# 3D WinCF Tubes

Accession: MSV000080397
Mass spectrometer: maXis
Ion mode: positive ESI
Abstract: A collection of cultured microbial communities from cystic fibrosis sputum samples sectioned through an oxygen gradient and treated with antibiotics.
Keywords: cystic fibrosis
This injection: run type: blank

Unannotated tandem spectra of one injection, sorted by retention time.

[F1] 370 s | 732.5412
117.091 15
154.856 11
168.046 14
184.075 100
204.975 12
234.210 11
380.909 15
437.196 15
442.897 11
531.107 14

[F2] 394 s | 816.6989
125.002 13
184.074 100
184.105 13
185.080 15
207.963 15
434.885 14
479.274 13
599.211 14
621.075 13
633.566 13

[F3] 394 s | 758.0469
165.126 9
182.099 12
184.074 100
185.080 11
397.188 10
551.516 10
556.654 10
644.945 11
730.962 9
756.538 11

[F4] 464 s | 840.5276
144.066 21
184.074 100
207.994 18
578.511 31
579.535 23
723.488 23
724.505 18
780.616 17
781.617 26
782.561 32

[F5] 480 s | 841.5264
146.980 20
184.074 100
314.224 19
387.115 14
579.524 19
599.500 15
656.586 15
724.495 14
782.569 34
783.575 24

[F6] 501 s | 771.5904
86.095 12
184.072 100
395.308 12
627.529 11
628.527 13
631.569 18
633.577 14
710.518 12
760.589 21
768.553 13

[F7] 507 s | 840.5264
184.072 100
357.086 11
578.531 16
579.540 10
723.501 18
778.352 10
782.571 47
783.584 23
784.563 16
836.672 15

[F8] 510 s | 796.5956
99.117 11
135.118 10
146.987 28
184.074 100
184.103 11
364.782 10
397.235 10
508.548 11
599.491 15
606.645 10

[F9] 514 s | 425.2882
105.037 11
124.998 10
127.119 12
134.069 12
157.009 9
172.137 11
195.011 12
254.287 11
271.126 10
425.286 100

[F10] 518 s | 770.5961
104.112 11
184.074 100
627.540 12
629.542 11
633.574 23
756.542 19
757.555 14
760.592 30
761.576 17
768.571 11

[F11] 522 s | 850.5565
91.031 17
184.076 100
251.102 18
524.628 17
661.626 21
662.608 18
670.623 19
782.569 32
792.592 17
808.018 28

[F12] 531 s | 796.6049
146.985 45
184.074 100
185.079 18
342.053 12
605.403 13
627.525 12
653.548 13
656.558 14
735.538 15
794.590 13

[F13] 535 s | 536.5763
116.005 16
143.120 10
172.176 11
180.921 11
256.263 10
280.069 11
333.243 11
339.181 14
518.803 11
536.575 100

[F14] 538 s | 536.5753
138.032 9
152.152 8
210.052 10
237.991 9
261.116 9
284.297 10
388.928 7
421.044 7
534.536 8
536.576 100

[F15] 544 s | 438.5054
118.970 8
155.067 8
156.088 9
174.991 8
214.213 8
237.008 9
252.076 8
281.281 7
335.165 7
438.503 100

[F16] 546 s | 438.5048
101.074 11
124.091 9
131.082 11
156.956 10
195.063 11
206.095 10
208.947 12
214.210 13
239.124 11
438.503 100

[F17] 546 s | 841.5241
146.978 9
184.073 100
185.075 16
579.534 10
661.604 9
724.498 9
781.608 9
782.565 23
783.572 13
839.644 21

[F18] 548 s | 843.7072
86.095 7
146.982 9
184.074 100
264.272 6
599.501 8
659.590 9
703.651 8
723.498 10
782.560 12
783.566 14

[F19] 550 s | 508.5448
89.080 6
176.068 6
217.123 5
241.951 6
254.084 7
256.264 9
257.271 5
284.300 12
313.326 6
508.545 100

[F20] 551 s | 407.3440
71.017 11
128.983 12
137.129 10
183.136 11
184.073 100
201.016 10
250.120 13
264.269 47
265.272 21
292.288 11

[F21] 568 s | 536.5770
116.106 7
184.076 5
188.100 5
264.279 5
271.312 5
282.284 8
284.297 8
299.311 5
327.192 5
536.578 100

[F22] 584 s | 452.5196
107.103 11
132.100 9
140.069 8
198.149 8
227.179 12
265.150 9
373.194 12
394.329 12
413.264 9
452.519 100

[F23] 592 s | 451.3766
97.105 42
135.102 42
183.149 39
185.080 39
199.031 45
242.282 45
257.294 39
337.162 40
391.150 48
451.380 100

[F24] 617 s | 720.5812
109.081 11
111.120 11
184.074 100
185.077 20
210.929 11
222.854 11
277.162 11
439.845 11
577.519 12
720.590 18

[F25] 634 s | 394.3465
107.060 9
134.096 41
135.100 8
184.074 12
200.101 8
214.810 8
226.095 8
271.139 8
272.148 8
394.347 100

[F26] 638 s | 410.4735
80.947 9
87.979 11
164.081 9
176.066 9
184.075 12
214.254 9
230.149 9
264.271 9
329.228 10
410.473 100

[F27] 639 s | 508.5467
144.969 10
225.890 9
240.272 9
242.995 10
256.265 12
283.332 9
284.296 13
286.318 10
506.593 10
508.549 100

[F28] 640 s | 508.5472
125.087 7
176.063 7
184.076 8
243.841 7
254.288 16
285.178 8
312.321 8
469.345 7
492.548 9
508.545 100

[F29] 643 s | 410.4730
53.918 11
109.101 9
121.087 8
145.062 9
184.073 9
187.229 10
275.131 9
325.150 8
392.303 10
410.471 100

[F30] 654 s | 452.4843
102.098 4
126.130 5
200.200 5
228.234 18
245.082 5
247.093 5
256.263 12
284.304 6
385.163 5
452.486 100
